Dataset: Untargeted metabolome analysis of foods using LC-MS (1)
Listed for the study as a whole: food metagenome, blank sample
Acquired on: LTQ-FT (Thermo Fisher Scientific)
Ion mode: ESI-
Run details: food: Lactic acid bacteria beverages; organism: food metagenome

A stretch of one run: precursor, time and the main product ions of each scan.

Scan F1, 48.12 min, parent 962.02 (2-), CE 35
m/z (Th),norm. int.
836.72,24
864.59,31
897.61,19
940.25,100
943.12,18
944.64,20
981.61,34
1766.62,12
1897.97,44
1912.30,11

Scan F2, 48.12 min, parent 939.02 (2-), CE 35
m/z (Th),norm. int.
439.39,31
776.28,87
784.83,77
785.75,37
793.81,100
918.35,97
919.21,48
930.84,62
1458.90,42
1459.89,25

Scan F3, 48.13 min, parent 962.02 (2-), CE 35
m/z (Th),norm. int.
591.18,44
863.54,15
879.51,22
930.92,30
932.14,19
938.44,19
940.17,24
962.42,16
1158.58,14
1566.63,100

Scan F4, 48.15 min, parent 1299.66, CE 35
m/z (Th),norm. int.
1069.68,7
1070.61,29
1071.61,8
1154.74,10
1166.55,9
1184.84,25
1185.69,100
1186.61,25
1256.64,6
1282.63,6

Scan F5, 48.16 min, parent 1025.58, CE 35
m/z (Th),norm. int.
543.43,16
654.44,19
666.42,21
671.44,25
684.42,100
784.55,21
894.50,16
897.58,16
1007.60,58
1008.70,16

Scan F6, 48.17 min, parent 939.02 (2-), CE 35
m/z (Th),norm. int.
439.35,22
776.24,67
784.88,60
793.89,100
918.36,89
919.33,33
930.66,49
1438.80,21
1458.90,28
1459.87,22

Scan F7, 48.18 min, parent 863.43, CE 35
m/z (Th),norm. int.
498.36,3
531.48,5
819.45,100

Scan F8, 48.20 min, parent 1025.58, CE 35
m/z (Th),norm. int.
370.39,14
543.37,12
556.44,15
654.56,14
666.46,18
671.41,22
684.52,100
784.57,22
1007.60,54
1008.59,19

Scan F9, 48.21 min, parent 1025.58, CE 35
m/z (Th),norm. int.
370.39,15
556.50,16
654.48,20
666.46,16
671.47,27
684.46,100
685.49,35
784.49,23
1007.63,54
1008.60,50

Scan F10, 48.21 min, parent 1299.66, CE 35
m/z (Th),norm. int.
1040.62,6
1070.61,30
1071.64,7
1154.76,8
1166.69,8
1184.56,17
1185.66,100
1186.65,24
1256.68,6
1282.64,7

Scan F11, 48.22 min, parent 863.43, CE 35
m/z (Th),norm. int.
498.36,2
531.41,4
819.46,100
845.50,2

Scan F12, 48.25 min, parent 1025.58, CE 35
m/z (Th),norm. int.
543.37,13
556.45,12
654.35,21
666.47,20
671.56,22
684.44,100
784.47,21
897.68,15
1007.57,60
1008.61,17

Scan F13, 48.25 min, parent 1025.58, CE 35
m/z (Th),norm. int.
370.39,15
556.39,20
654.49,20
666.50,15
671.44,27
684.45,100
685.52,45
784.53,23
1007.53,48
1008.65,66

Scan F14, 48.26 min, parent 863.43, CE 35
m/z (Th),norm. int.
498.34,3
531.41,4
819.54,100
845.41,1

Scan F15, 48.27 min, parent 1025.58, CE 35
m/z (Th),norm. int.
668.50,21
672.46,24
684.47,35
685.48,100
686.57,38
786.54,18
898.61,16
1008.55,48
1009.62,89
1010.66,18

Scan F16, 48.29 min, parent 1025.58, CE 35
m/z (Th),norm. int.
556.45,15
654.46,20
666.42,15
667.45,14
671.41,27
684.45,100
685.46,39
784.49,21
1007.55,45
1008.61,47

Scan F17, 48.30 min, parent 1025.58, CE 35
m/z (Th),norm. int.
667.56,24
672.49,20
684.45,33
685.50,100
686.58,47
785.71,24
899.62,19
1008.61,53
1009.58,86
1010.60,45

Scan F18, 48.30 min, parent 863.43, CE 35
m/z (Th),norm. int.
498.43,4
531.41,8
532.40,5
543.20,2
670.20,1
812.08,1
819.48,91
820.57,100
845.58,1

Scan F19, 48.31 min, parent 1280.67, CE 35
m/z (Th),norm. int.
721.34,5
1039.59,5
1047.79,2
1059.56,3
1069.50,6
1153.58,69
1165.62,69
1183.55,100
1250.56,11
1262.70,4

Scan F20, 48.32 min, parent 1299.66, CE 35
m/z (Th),norm. int.
1040.31,7
1069.57,9
1070.51,32
1071.59,15
1154.63,11
1155.69,13
1166.62,8
1184.69,18
1185.66,100
1186.65,53

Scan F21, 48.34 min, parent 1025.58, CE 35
m/z (Th),norm. int.
672.53,30
684.57,60
685.52,100
686.59,34
785.62,20
895.61,23
898.65,20
1008.61,68
1009.68,79
1010.65,25

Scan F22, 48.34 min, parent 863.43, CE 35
m/z (Th),norm. int.
498.39,3
531.40,6
532.48,2
542.50,2
819.47,100
820.49,51
845.54,2

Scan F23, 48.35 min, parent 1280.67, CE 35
m/z (Th),norm. int.
721.42,4
1047.71,2
1069.68,4
1077.38,2
1135.64,3
1153.60,79
1165.60,55
1183.57,100
1250.63,4
1262.67,4

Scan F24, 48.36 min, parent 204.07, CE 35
m/z (Th),norm. int.
72.92,2
116.03,11
142.06,11
157.97,84
160.01,2
185.99,100

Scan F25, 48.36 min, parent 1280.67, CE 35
m/z (Th),norm. int.
1069.54,5
1153.59,60
1154.70,50
1165.59,49
1166.70,44
1183.56,100
1184.60,72
1250.51,7
1251.50,4
1262.82,7

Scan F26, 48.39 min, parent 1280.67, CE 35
m/z (Th),norm. int.
721.46,5
1039.51,4
1047.63,4
1069.61,5
1153.56,81
1165.59,68
1183.07,4
1183.71,100
1250.68,9
1262.56,4

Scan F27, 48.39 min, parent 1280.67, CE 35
m/z (Th),norm. int.
721.41,6
1153.61,64
1154.67,44
1165.59,50
1166.72,37
1183.63,100
1184.59,59
1250.53,5
1262.50,5
1263.62,5

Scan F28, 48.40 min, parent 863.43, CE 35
m/z (Th),norm. int.
498.42,4
531.38,5
532.41,1
819.48,100
820.47,58
846.47,1

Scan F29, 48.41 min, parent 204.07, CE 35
m/z (Th),norm. int.
72.92,3
116.03,11
130.01,1
142.10,9
158.00,86
160.06,2
185.96,100

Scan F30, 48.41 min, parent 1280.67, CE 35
m/z (Th),norm. int.
1153.72,9
1154.61,65
1155.71,22
1165.98,9
1166.64,49
1167.64,21
1183.99,23
1184.68,100
1185.66,30
1251.62,7

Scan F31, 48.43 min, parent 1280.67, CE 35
m/z (Th),norm. int.
721.58,4
1069.67,6
1153.64,59
1154.64,41
1165.61,47
1166.62,33
1183.60,100
1184.62,61
1250.52,6
1262.59,6

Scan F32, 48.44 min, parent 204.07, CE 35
m/z (Th),norm. int.
72.84,2
116.00,11
129.95,1
142.09,11
157.97,91
160.03,2
186.02,100

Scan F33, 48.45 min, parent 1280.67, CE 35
m/z (Th),norm. int.
1070.48,7
1153.83,11
1154.63,66
1155.72,38
1166.64,51
1167.59,31
1183.83,19
1184.62,100
1185.60,60
1263.53,6

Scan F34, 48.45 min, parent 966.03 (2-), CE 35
m/z (Th),norm. int.
756.33,17
794.12,21
803.25,58
811.84,75
820.73,100
1492.65,27
1493.70,19
1512.82,43
1513.84,29
1815.75,21

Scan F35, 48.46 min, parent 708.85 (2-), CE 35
m/z (Th),norm. int.
226.16,11
480.87,9
513.99,17
595.54,62
603.91,18
687.06,9
962.79,9
1173.60,100
1174.61,49
1191.69,15

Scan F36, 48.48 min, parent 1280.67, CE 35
m/z (Th),norm. int.
1070.72,5
1153.78,12
1154.61,69
1155.63,48
1166.58,50
1167.64,30
1183.64,12
1184.60,100
1185.68,55
1263.38,8

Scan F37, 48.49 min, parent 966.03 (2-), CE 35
m/z (Th),norm. int.
680.96,18
803.21,62
811.75,84
812.68,21
820.77,100
821.63,17
1493.78,17
1512.84,36
1513.75,21
1815.89,19

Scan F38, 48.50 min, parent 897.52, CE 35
m/z (Th),norm. int.
357.20,3
370.39,8
556.48,8
826.55,7
875.55,100
879.69,31
880.64,6

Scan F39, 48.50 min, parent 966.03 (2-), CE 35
m/z (Th),norm. int.
681.19,18
803.19,76
811.68,100
820.50,58
821.13,52
869.73,20
1147.95,17
1492.64,30
1512.88,44
1513.87,41

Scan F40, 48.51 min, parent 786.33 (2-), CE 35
m/z (Th),norm. int.
617.02,12
625.94,28
722.13,46
742.48,16
755.52,14
762.59,23
769.11,15
771.71,100
830.43,23
1234.55,15

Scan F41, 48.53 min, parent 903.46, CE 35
m/z (Th),norm. int.
374.27,34
471.30,3
489.31,12
527.42,15
656.55,5
694.59,6
733.57,8
738.35,15
841.53,10
885.53,100

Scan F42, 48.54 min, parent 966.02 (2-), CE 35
m/z (Th),norm. int.
681.09,17
756.11,18
794.28,19
803.25,62
811.76,90
820.75,100
1492.76,26
1512.82,34
1513.88,29
1624.06,17

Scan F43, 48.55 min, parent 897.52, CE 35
m/z (Th),norm. int.
427.46,4
543.46,10
556.35,58
654.43,10
671.41,13
684.47,7
766.43,8
875.45,100
876.07,4
879.82,5

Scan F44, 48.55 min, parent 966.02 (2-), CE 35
m/z (Th),norm. int.
439.43,23
794.22,31
803.20,83
811.88,83
820.76,100
930.42,20
1493.87,19
1512.94,47
1513.89,20
1623.82,21

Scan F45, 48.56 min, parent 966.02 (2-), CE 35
m/z (Th),norm. int.
439.34,15
681.35,18
794.19,26
803.26,65
811.76,49
820.78,100
821.79,19
1493.69,14
1512.79,29
1513.83,25

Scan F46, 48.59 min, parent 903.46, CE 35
m/z (Th),norm. int.
357.35,4
374.28,33
489.31,13
509.29,4
527.38,19
694.57,7
733.40,11
738.45,13
841.60,8
885.50,100

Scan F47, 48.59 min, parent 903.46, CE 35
m/z (Th),norm. int.
374.19,35
489.36,19
527.33,20
528.38,10
694.44,7
733.40,10
738.39,14
841.69,7
885.44,100
886.54,64

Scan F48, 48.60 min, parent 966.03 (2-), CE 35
m/z (Th),norm. int.
439.41,23
681.14,27
803.15,87
811.46,45
812.13,47
820.67,100
1492.68,24
1512.76,53
1513.79,33
1623.83,21

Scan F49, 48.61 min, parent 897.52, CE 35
m/z (Th),norm. int.
538.28,2
543.41,5
556.36,51
654.17,11
671.49,6
684.54,3
766.37,5
784.61,3
875.52,100
879.55,3

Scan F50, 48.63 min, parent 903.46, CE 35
m/z (Th),norm. int.
266.30,2
374.29,30
471.30,3
489.31,14
527.36,18
694.48,8
733.43,12
738.41,13
841.56,7
885.45,100

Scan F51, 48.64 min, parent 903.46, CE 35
m/z (Th),norm. int.
374.23,31
375.34,6
489.33,15
527.35,20
528.40,6
733.43,10
738.36,13
841.56,6
885.46,100
886.50,49

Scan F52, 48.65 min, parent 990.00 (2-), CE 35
m/z (Th),norm. int.
769.44,5
770.09,3
828.23,1
833.18,2
870.28,21
882.09,3
891.02,9
891.67,8
900.21,100
1539.73,2

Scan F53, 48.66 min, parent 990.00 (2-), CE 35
m/z (Th),norm. int.
705.51,2
769.51,8
828.16,2
833.05,4
849.12,2
870.08,22
881.98,2
890.93,18
900.02,100
1539.86,5

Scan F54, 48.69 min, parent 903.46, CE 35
m/z (Th),norm. int.
374.25,36
375.20,8
489.36,18
527.31,20
528.47,9
733.44,10
738.34,17
739.40,7
885.47,100
886.49,61

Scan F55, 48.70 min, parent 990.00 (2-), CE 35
m/z (Th),norm. int.
705.72,2
769.43,4
770.08,4
832.95,2
870.25,23
891.02,9
891.66,13
900.23,100
1539.70,3
1540.83,2

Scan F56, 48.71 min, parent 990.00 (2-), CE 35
m/z (Th),norm. int.
769.54,8
855.03,1
870.10,24
882.02,2
885.24,1
890.96,16
899.98,100
959.96,1
1539.75,4

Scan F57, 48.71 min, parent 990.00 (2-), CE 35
m/z (Th),norm. int.
769.76,8
833.28,2
870.38,22
871.17,5
890.97,3
891.71,15
900.32,100
901.05,22
1540.66,3
1541.79,2

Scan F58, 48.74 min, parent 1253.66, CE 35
m/z (Th),norm. int.
358.30,5
408.34,8
473.32,10
779.52,4
893.55,30
894.57,5
1060.73,13
1104.59,21
1191.59,7
1235.59,100

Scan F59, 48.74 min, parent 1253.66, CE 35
m/z (Th),norm. int.
408.27,11
473.29,13
893.60,32
894.56,18
1060.62,13
1061.74,8
1104.56,31
1105.62,18
1235.60,100
1236.62,53

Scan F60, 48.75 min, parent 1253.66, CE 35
m/z (Th),norm. int.
408.32,8
473.28,8
893.70,8
894.61,24
895.59,8
1061.64,12
1105.61,25
1192.71,6
1236.62,100
1237.63,33

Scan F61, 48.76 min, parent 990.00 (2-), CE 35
m/z (Th),norm. int.
769.62,7
828.10,1
870.29,24
882.15,1
891.32,17
900.29,100
959.95,1
1539.99,1
1540.82,1
1974.91,17

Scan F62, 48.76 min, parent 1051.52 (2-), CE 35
m/z (Th),norm. int.
887.55,22
908.55,13
909.42,31
917.45,16
931.53,9
939.50,75
961.51,45
1015.57,14
1029.40,17
1033.61,100

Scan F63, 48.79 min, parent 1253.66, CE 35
m/z (Th),norm. int.
358.27,5
408.33,8
473.37,11
779.36,5
893.55,29
894.59,8
1060.61,14
1104.56,29
1191.64,9
1235.61,100

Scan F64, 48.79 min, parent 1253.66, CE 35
m/z (Th),norm. int.
408.37,12
473.33,15
893.55,30
894.64,17
1060.67,14
1061.68,7
1104.55,25
1105.57,15
1235.63,100
1236.64,55

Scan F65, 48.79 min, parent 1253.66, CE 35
m/z (Th),norm. int.
408.35,7
473.27,9
893.72,14
894.64,23
895.59,8
1061.73,13
1105.62,24
1106.56,8
1236.63,100
1237.62,40

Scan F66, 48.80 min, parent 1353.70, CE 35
m/z (Th),norm. int.
960.37,6
977.63,5
978.60,4
1050.72,5
1188.55,13
1197.73,6
1311.73,31
1318.55,11
1335.79,30
1336.68,100

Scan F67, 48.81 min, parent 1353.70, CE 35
m/z (Th),norm. int.
1171.70,5
1188.71,13
1189.67,6
1311.58,27
1312.64,16
1318.65,11
1319.66,7
1335.67,24
1336.67,100
1337.71,59

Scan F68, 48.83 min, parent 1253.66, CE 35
m/z (Th),norm. int.
358.19,5
408.37,7
473.37,11
893.59,29
894.56,5
1022.57,5
1060.64,12
1104.56,24
1191.70,6
1235.62,100

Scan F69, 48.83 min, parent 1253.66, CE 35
m/z (Th),norm. int.
358.21,9
408.33,9
473.34,12
893.60,27
894.58,15
1060.64,13
1104.51,25
1105.51,12
1235.63,100
1236.63,58

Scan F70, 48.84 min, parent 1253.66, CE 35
m/z (Th),norm. int.
408.38,8
473.31,8
893.57,7
894.60,23
895.55,10
1061.67,12
1105.56,25
1106.66,7
1236.64,100
1237.62,34

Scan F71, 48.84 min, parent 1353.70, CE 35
m/z (Th),norm. int.
977.55,4
978.57,3
1050.63,4
1171.52,4
1188.58,11
1197.62,5
1311.74,25
1318.66,8
1335.59,24
1336.64,100

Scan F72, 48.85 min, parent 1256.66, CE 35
m/z (Th),norm. int.
893.71,9
894.70,15
895.58,15
896.55,5
1062.73,6
1105.66,9
1106.59,18
1193.72,7
1237.64,100
1238.74,25

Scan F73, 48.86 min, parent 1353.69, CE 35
m/z (Th),norm. int.
960.54,4
977.57,5
1050.65,5
1188.61,12
1197.55,6
1293.69,5
1311.74,31
1318.61,11
1335.73,32
1336.67,100

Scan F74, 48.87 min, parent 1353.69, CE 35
m/z (Th),norm. int.
977.57,5
1188.62,12
1293.71,5
1311.66,29
1312.61,12
1318.63,7
1319.71,7
1335.85,31
1336.68,100
1337.70,47

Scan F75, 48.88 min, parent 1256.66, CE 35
m/z (Th),norm. int.
408.34,6
893.63,6
894.62,11
895.56,15
1062.70,8
1105.54,6
1106.57,23
1193.58,6
1237.57,100
1238.63,25

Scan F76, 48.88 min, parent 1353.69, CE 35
m/z (Th),norm. int.
978.66,5
1051.42,4
1189.63,12
1294.72,6
1312.63,24
1313.82,6
1319.58,10
1336.76,33
1337.70,100
1338.66,23

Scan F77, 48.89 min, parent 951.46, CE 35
m/z (Th),norm. int.
348.22,3
392.24,5
415.35,5
689.34,8
707.35,18
822.49,100
889.12,3
907.62,6
932.93,3
933.53,21

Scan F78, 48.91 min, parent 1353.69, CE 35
m/z (Th),norm. int.
1171.53,5
1188.64,13
1293.66,5
1311.68,29
1312.69,10
1318.59,9
1319.62,6
1335.81,33
1336.68,100
1337.70,45

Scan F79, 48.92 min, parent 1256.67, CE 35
m/z (Th),norm. int.
893.65,8
894.55,13
895.59,22
896.60,6
1061.69,5
1062.62,15
1105.76,9
1106.61,20
1237.65,100
1238.77,29

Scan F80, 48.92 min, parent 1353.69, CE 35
m/z (Th),norm. int.
1172.61,5
1189.46,16
1198.54,6
1294.58,5
1312.64,30
1313.71,7
1319.74,9
1336.84,37
1337.71,100
1338.68,25

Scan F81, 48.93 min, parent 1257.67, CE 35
m/z (Th),norm. int.
474.34,6
475.33,7
894.68,12
895.76,14
896.61,10
1105.54,12
1106.64,9
1107.57,14
1238.56,100
1239.67,44

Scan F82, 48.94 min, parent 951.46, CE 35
m/z (Th),norm. int.
392.10,5
415.29,4
487.33,10
659.64,5
689.37,16
707.44,9
804.64,5
822.44,100
889.66,6
933.35,22

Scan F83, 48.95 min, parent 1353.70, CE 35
m/z (Th),norm. int.
978.64,5
1189.65,9
1198.53,5
1312.77,22
1313.81,9
1319.61,9
1320.62,6
1336.59,21
1337.64,100
1338.76,37

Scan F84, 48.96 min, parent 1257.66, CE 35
m/z (Th),norm. int.
409.33,6
894.58,10
895.50,10
896.53,10
1062.78,5
1105.57,7
1106.66,12
1107.62,13
1238.63,100
1239.76,35

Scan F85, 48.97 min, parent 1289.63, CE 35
m/z (Th),norm. int.
514.78,100
963.25,14
1195.57,72

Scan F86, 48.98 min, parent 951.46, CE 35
m/z (Th),norm. int.
348.22,5
415.34,6
689.53,5
707.38,19
720.26,4
804.49,6
822.49,100
845.42,9
907.38,8
933.26,18

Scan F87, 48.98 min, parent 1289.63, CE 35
m/z (Th),norm. int.
396.14,79
511.34,100
562.38,30
811.65,45
817.06,28
925.41,28
1093.42,32
1183.27,24
1220.50,23
1273.51,61

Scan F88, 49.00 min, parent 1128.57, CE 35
m/z (Th),norm. int.
374.21,21
394.42,6
715.35,3
733.57,12
752.59,9
919.67,9
958.52,6
963.51,26
1110.63,100
1111.72,8

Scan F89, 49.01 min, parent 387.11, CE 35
m/z (Th),norm. int.
160.88,3
299.32,1
341.23,100
343.01,3
351.17,3
369.27,7

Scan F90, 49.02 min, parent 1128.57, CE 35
m/z (Th),norm. int.
374.18,18
715.38,8
733.40,18
919.62,10
920.59,7
959.51,8
963.46,13
964.39,10
1110.71,100
1111.57,96

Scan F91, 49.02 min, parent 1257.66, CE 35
m/z (Th),norm. int.
408.38,12
894.54,18
895.53,13
896.57,13
1063.66,10
1105.40,11
1106.51,14
1107.59,19
1238.58,100
1239.68,46

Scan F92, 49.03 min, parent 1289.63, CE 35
m/z (Th),norm. int.
1123.59,20
1145.83,28
1235.17,100
1267.66,25
1271.56,10

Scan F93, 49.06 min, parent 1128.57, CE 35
m/z (Th),norm. int.
374.18,14
394.42,4
733.40,21
752.51,5
919.38,5
958.43,4
963.45,29
1066.65,5
1110.60,100
1111.58,7

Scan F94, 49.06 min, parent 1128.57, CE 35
m/z (Th),norm. int.
374.29,21
375.36,7
489.48,7
733.47,32
734.48,12
752.42,8
919.55,10
963.61,24
1110.57,80
1111.50,100

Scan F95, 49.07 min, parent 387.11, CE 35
m/z (Th),norm. int.
297.27,2
341.21,100
343.25,2
345.18,1
351.25,1
369.33,5

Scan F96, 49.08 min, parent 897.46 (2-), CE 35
m/z (Th),norm. int.
853.63,2
875.54,100

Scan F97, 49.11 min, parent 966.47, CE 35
m/z (Th),norm. int.
489.38,29
493.26,56
652.43,100
837.54,47
838.47,94
839.57,11
860.49,21
909.55,25
931.59,15
948.59,10

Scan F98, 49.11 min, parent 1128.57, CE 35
m/z (Th),norm. int.
374.15,20
715.46,7
733.54,24
753.53,8
919.48,8
958.35,5
963.47,17
1066.59,7
1110.58,100
1111.69,12

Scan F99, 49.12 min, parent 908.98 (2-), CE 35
m/z (Th),norm. int.
769.42,8
770.18,3
828.24,32
849.23,10
864.25,100
865.31,1
870.36,5
879.07,8
879.67,6
891.08,2

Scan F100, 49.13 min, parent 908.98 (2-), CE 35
m/z (Th),norm. int.
705.54,2
769.56,16
819.12,2
828.04,30
828.77,2
848.99,7
864.05,100
870.00,4
879.00,14
891.01,6

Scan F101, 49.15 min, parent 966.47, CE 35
m/z (Th),norm. int.
364.26,13
489.33,40
493.32,55
652.44,100
653.42,11
837.62,47
838.52,81
860.54,13
909.50,18
931.50,18

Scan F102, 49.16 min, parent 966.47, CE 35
m/z (Th),norm. int.
489.39,33
493.29,57
494.36,15
652.42,100
653.44,38
837.64,42
838.52,75
839.58,34
909.51,13
931.45,17

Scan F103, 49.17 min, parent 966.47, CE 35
m/z (Th),norm. int.
489.39,26
493.33,35
494.33,37
652.42,38
653.41,86
654.49,23
838.53,42
839.52,100
840.50,23
932.43,22

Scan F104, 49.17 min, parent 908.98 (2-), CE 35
m/z (Th),norm. int.
769.44,14
828.05,36
849.08,8
855.00,2
863.97,100
864.64,6
870.15,5
879.03,18
879.65,1
890.84,5

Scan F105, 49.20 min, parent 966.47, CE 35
m/z (Th),norm. int.
330.22,11
489.39,38
493.28,57
652.42,100
837.49,48
838.48,79
860.52,16
909.61,19
931.48,20
948.60,13

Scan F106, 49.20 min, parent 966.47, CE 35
m/z (Th),norm. int.
330.35,15
489.35,42
493.32,66
652.41,100
653.44,37
837.44,41
838.51,100
839.48,32
909.46,16
931.46,16

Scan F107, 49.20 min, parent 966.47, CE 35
m/z (Th),norm. int.
489.33,29
490.43,32
493.31,43
494.34,45
652.46,47
653.45,100
654.48,28
838.67,69
839.52,91
840.49,32

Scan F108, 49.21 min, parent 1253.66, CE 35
m/z (Th),norm. int.
358.24,4
408.42,6
473.29,7
584.19,4
779.10,5
893.70,30
1060.65,12
1104.64,24
1191.61,6
1235.70,100

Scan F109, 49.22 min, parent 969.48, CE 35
m/z (Th),norm. int.
490.37,38
493.33,35
494.31,48
495.26,33
653.45,76
654.47,86
838.44,35
839.49,81
840.54,100
841.62,37

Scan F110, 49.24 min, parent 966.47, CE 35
m/z (Th),norm. int.
489.37,35
493.25,64
494.39,14
652.46,100
653.53,31
837.52,35
838.54,85
839.49,29
860.55,13
909.44,14

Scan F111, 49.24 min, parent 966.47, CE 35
m/z (Th),norm. int.
489.42,26
490.39,27
493.32,51
494.32,51
652.45,50
653.43,98
838.56,49
839.53,100
840.55,27
949.51,22

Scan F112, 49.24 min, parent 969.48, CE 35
m/z (Th),norm. int.
490.42,24
494.34,37
495.31,36
653.46,55
654.46,81
838.62,24
839.48,50
840.50,100
841.55,23
911.57,25

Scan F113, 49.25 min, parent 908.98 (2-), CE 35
m/z (Th),norm. int.
705.66,1
769.71,9
828.29,32
849.39,7
864.23,100
865.18,1
869.89,2
870.53,2
879.29,11
891.35,4

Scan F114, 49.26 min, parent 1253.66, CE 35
m/z (Th),norm. int.
358.32,7
408.48,9
473.29,12
779.44,7
893.61,23
894.56,8
1060.70,14
1104.53,27
1191.57,7
1235.61,100

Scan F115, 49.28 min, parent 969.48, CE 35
m/z (Th),norm. int.
490.42,30
494.34,40
495.37,29
653.43,71
654.41,78
838.58,22
839.62,69
840.54,100
841.52,24
933.55,28

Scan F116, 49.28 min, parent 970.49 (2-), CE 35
m/z (Th),norm. int.
495.40,18
653.50,18
654.69,17
655.47,19
825.46,18
840.51,19
841.50,23
889.31,17
903.50,74
925.38,100

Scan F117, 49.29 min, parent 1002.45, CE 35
m/z (Th),norm. int.
647.58,16
689.01,100
839.00,52
884.59,19
930.24,29
969.50,76
980.25,49
983.39,14

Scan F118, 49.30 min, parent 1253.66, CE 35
m/z (Th),norm. int.
358.10,6
408.39,8
473.28,9
651.57,7
893.66,25
894.69,6
1104.58,27
1124.70,6
1191.60,6
1235.65,100
